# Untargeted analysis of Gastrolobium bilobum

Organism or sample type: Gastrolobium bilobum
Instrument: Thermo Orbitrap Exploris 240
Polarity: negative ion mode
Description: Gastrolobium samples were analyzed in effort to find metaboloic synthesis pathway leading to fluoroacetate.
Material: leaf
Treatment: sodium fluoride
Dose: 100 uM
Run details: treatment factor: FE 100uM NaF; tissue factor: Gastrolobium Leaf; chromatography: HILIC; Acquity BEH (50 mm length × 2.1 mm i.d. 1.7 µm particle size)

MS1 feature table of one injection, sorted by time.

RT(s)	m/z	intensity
109	334.0757	6.4e5
109	533.1511	3.8e5
109	550.1419	1.1e5
109	384.0724	9.0e4
109	248.0401	7.6e4
109	601.1390	6.7e4
109	241.0466	6.3e5
109	523.1225	2.1e5
109	435.0909	3.1e5
109	525.1203	9.1e4
109	503.0787	8.9e4
109	376.1249	8.3e4
109	354.1406	6.9e4
109	444.1123	6.8e4
109	571.0658	6.2e4
109	451.0648	6.1e4
109	330.1196	4.1e5
109	366.0961	1.8e5
109	393.1151	1.3e5
109	220.9596	8.2e4
109	176.9493	8.1e4
109	513.0337	6.7e4
109	208.9858	1.2e5
109	233.9363	1.0e5
109	210.9692	9.0e4
109	234.8323	8.2e4
109	163.0613	7.4e4
109	89.0244	6.1e5
109	208.9346	2.5e5
109	210.9314	1.5e5
109	305.0127	1.4e5
109	191.0197	1.4e5
109	497.0706	7.8e4
109	346.0439	7.3e4
109	368.0933	5.7e4
109	424.0600	1.6e5
109	372.0466	1.5e5
109	286.0785	1.3e5
109	233.9298	1.2e5
109	99.0088	1.1e5
109	174.9540	9.7e4
109	151.0270	8.4e4
109	210.9834	6.8e4
109	235.9537	6.1e4
109	355.0695	6.0e4
110	226.9964	5.9e5
110	187.9418	5.2e5
110	232.9318	5.2e5
110	351.0560	3.4e5
110	287.0820	2.0e5
110	160.0074	1.4e5
110	254.0155	1.3e5
110	367.0299	7.0e4
110	175.0612	6.0e4
110	80.9748	3.9e5
110	229.9372	2.5e5
110	129.0193	2.3e5
110	188.0564	1.7e5
110	182.0459	1.7e5
110	362.0730	1.3e5
110	202.0739	7.3e4
110	335.8911	6.7e4
110	388.0103	6.4e4
110	348.0927	5.9e4
110	481.0963	2.9e5
110	335.0541	2.9e5
110	111.0200	2.5e5
110	173.0091	1.7e5
110	204.0336	9.1e4
110	227.0584	8.3e4
110	174.0772	1.0e5
110	549.0836	8.5e4
110	299.0774	3.2e5
110	142.9817	2.3e5
110	367.0644	1.3e5
110	222.0983	1.3e5
110	237.0253	9.2e4
110	57.9757	8.6e4
110	355.1035	3.9e5
110	219.0774	2.1e5
110	267.1086	1.3e5
110	258.0750	1.0e5
110	222.9972	6.3e4
110	285.0942	5.9e4
110	381.1015	5.3e5
110	330.1044	4.7e5
110	332.0766	3.5e5
110	289.0598	3.1e5
110	359.0956	2.1e5
110	410.0927	1.7e5
110	268.1038	1.1e5
110	431.0980	7.4e4
110	367.0764	6.2e4
110	219.9629	5.6e4
111	333.0788	1.6e5
111	345.1156	1.5e5
111	423.0909	9.0e4
111	242.9998	5.5e4
111	295.1035	1.9e5
111	358.0991	1.6e5
